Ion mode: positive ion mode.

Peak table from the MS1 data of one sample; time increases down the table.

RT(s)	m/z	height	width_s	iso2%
876	284.920	2.4e1	7	-
876	567.565	9.1e0	4	-
877	256.270	3.8e1	4	-
877	522.526	9.4e0	3	-
877	186.988	2.9e1	7	-
877	115.966	2.2e1	6	-
877	494.473	2.1e1	5	-
877	257.276	1.2e1	2	-
877	113.963	1.1e1	11	-
877	483.478	8.1e0	5	-
878	466.447	1.7e1	4	-
878	165.992	1.1e1	6	-
878	145.956	1.9e1	5	-
878	496.498	1.7e1	5	-
878	484.494	1.1e1	6	-
878	639.147	1.0e1	2	-
878	146.992	5.1e0	5	-
879	580.589	1.9e1	5	-
879	520.485	1.4e1	5	-
879	596.615	1.2e1	8	-
879	531.489	9.1e0	7	-
879	608.630	1.8e1	4	-
879	110.020	1.4e1	5	-
879	568.585	1.2e1	4	-
880	182.967	4.2e1	10	-
880	655.340	2.2e1	3	-
880	505.257	2.1e1	5	-
880	620.613	1.2e1	6	-
880	140.956	7.1e0	3	-
880	149.025	7.1e0	5	-
881	138.983	1.6e1	6	-
881	574.540	1.5e1	9	-
881	113.969	1.0e1	6	-
881	448.250	1.9e1	4	-
881	510.498	1.8e1	4	-
881	532.490	1.4e1	4	-
882	589.557	8.1e0	4	-
882	668.705	5.1e0	6	-
882	144.992	1.5e1	4	-
882	578.563	1.4e1	5	-
882	638.649	1.0e1	2	-
882	519.466	5.1e0	7	-
883	698.656	6.1e0	4	-
883	112.976	5.3e0	5	-
883	141.988	4.2e1	6	-
883	223.994	3.4e1	11	-
883	101.012	1.4e1	5	-
883	102.091	9.1e0	15	-
883	182.192	8.1e0	3	-
884	505.265	3.7e1	3	-
884	284.921	3.4e1	3	-
884	566.581	1.4e1	4	-
884	486.506	7.1e0	5	-
884	628.585	6.1e0	6	-
884	453.804	1.1e1	4	-
885	113.966	9.3e0	4	-
885	102.508	7.1e0	6	-
885	586.565	6.1e0	7	-
885	508.494	2.3e1	7	-
885	630.599	1.2e1	4	-
885	137.967	1.1e1	3	-
885	700.669	6.1e0	5	-
886	186.984	3.6e1	7	-
886	245.888	2.8e1	14	-
886	662.665	1.3e1	5	-
886	478.442	1.3e1	12	-
886	183.973	1.0e1	4	-
886	158.965	7.8e0	5	-
886	114.015	7.7e0	4	-
886	154.966	6.7e0	4	-
886	637.325	3.0e1	5	-
886	670.635	7.1e0	3	-
887	608.618	1.6e1	4	-
887	492.473	1.5e1	5	-
887	646.621	1.3e1	4	-
887	653.665	7.6e0	5	-
887	270.101	4.1e1	11	-
887	610.630	1.7e1	5	-
887	565.560	1.2e1	3	-
887	440.436	7.1e0	4	-
887	640.150	6.1e0	5	-
888	498.498	1.7e1	5	-
888	138.979	1.4e1	6	-
888	609.612	1.3e1	7	-
888	282.918	7.1e0	4	-
888	545.480	6.1e0	4	-
888	466.269	4.3e1	20	-
888	648.650	1.6e1	3	-
888	524.532	1.3e1	6	-
888	644.630	1.1e1	4	-
888	509.492	1.0e1	4	-
888	570.586	9.1e0	5	-
888	247.891	9.1e0	11	-
888	589.574	8.1e0	4	-
888	393.806	5.7e0	5	-
889	538.535	2.5e1	9	-
889	510.500	1.5e1	4	-
889	660.656	1.4e1	4	-
889	101.071	4.0e1	7	-
889	433.238	1.2e1	14	-
889	526.544	1.2e1	3	-
889	290.608	1.1e1	4	-
889	619.590	9.1e0	6	-
889	500.509	8.1e0	5	-
890	145.956	3.5e1	11	-
890	548.527	2.2e1	8	-
890	536.516	2.2e1	4	-
890	453.788	1.5e1	7	-
890	610.618	1.2e1	3	-
890	483.485	7.1e0	4	-
890	601.554	7.1e0	4	-
890	669.610	5.1e0	7	-
890	522.503	2.3e1	6	-
890	495.480	1.0e1	5	-
890	521.242	5.1e0	3	-
891	271.100	1.9e1	4	-
891	588.548	1.4e1	7	-
891	553.553	1.2e1	4	-
891	113.518	8.2e0	6	-
891	223.992	3.0e1	6	-
891	550.538	2.9e1	5	-
891	634.632	2.1e1	6	-
891	183.965	1.1e1	5	-
891	656.625	1.0e1	5	-
891	577.560	7.6e0	4	-
891	111.938	5.1e0	5	-
892	508.491	2.5e1	6	-
892	438.405	7.1e0	5	-
892	640.586	7.1e0	5	-
892	182.964	4.4e1	6	-
892	141.987	4.3e1	6	-
892	311.266	4.1e1	15	-
892	522.511	2.6e1	3	-
892	582.608	2.4e1	5	-
892	534.511	2.3e1	12	-
892	568.587	1.8e1	5	-
892	563.528	1.5e1	5	-
892	636.667	1.4e1	4	-
892	504.449	1.3e1	7	-
892	527.550	7.1e0	4	-
892	668.679	7.1e0	5	-
893	541.187	2.3e1	9	-
893	532.484	1.9e1	4	-
893	574.534	1.8e1	3	-
893	546.493	1.5e1	4	-
893	147.963	8.3e0	5	-
893	145.960	3.5e1	4	-
893	540.547	2.1e1	4	-
893	497.503	1.7e1	4	-
893	688.699	1.3e1	5	-
893	605.589	1.3e1	7	-
893	678.700	1.1e1	5	-
894	639.130	2.4e1	7	-
894	546.505	2.0e1	5	-
894	540.198	1.8e1	9	-
894	561.517	1.1e1	5	-
894	111.916	6.1e0	3	-
895	186.986	4.0e1	9	-
895	506.466	1.9e1	7	-
895	521.497	1.4e1	8	-
895	454.445	1.1e1	5	-
895	542.177	8.1e0	5	-
896	634.624	2.1e1	6	-
896	453.790	1.9e1	3	-
896	539.534	1.2e1	4	-
896	245.886	4.8e1	7	-
896	483.276	2.0e1	4	-
896	564.564	1.9e1	4	-
896	492.461	1.7e1	7	-
896	498.505	1.7e1	5	-
896	440.438	9.1e0	4	-
896	543.199	8.1e0	5	-
897	270.100	3.0e1	11	-
897	592.586	2.6e1	10	-
897	520.494	2.1e1	6	-
897	630.616	2.1e1	6	-
897	102.130	1.4e1	4	-
897	156.993	1.2e1	4	-
897	187.990	7.1e0	4	-
897	498.517	1.8e1	5	-
897	171.154	7.1e0	10	-
898	580.590	2.5e1	6	-
898	563.535	8.2e0	2	-
898	594.612	3.1e1	4	-
898	114.017	1.7e1	8	-
898	682.654	1.1e1	5	-
898	108.521	6.1e0	7	-
898	391.810	6.1e0	6	-
899	142.994	2.9e1	9	-
899	538.538	2.8e1	5	-
899	652.678	1.6e1	4	-
899	544.486	1.2e1	3	-
899	271.093	1.2e1	4	-
899	661.665	1.2e1	4	-
899	101.964	8.1e0	3	-
899	284.914	4.0e1	12	-
899	568.571	2.0e1	4	-
899	588.545	1.9e1	4	-
899	638.663	1.6e1	4	-
899	690.706	1.1e1	11	-
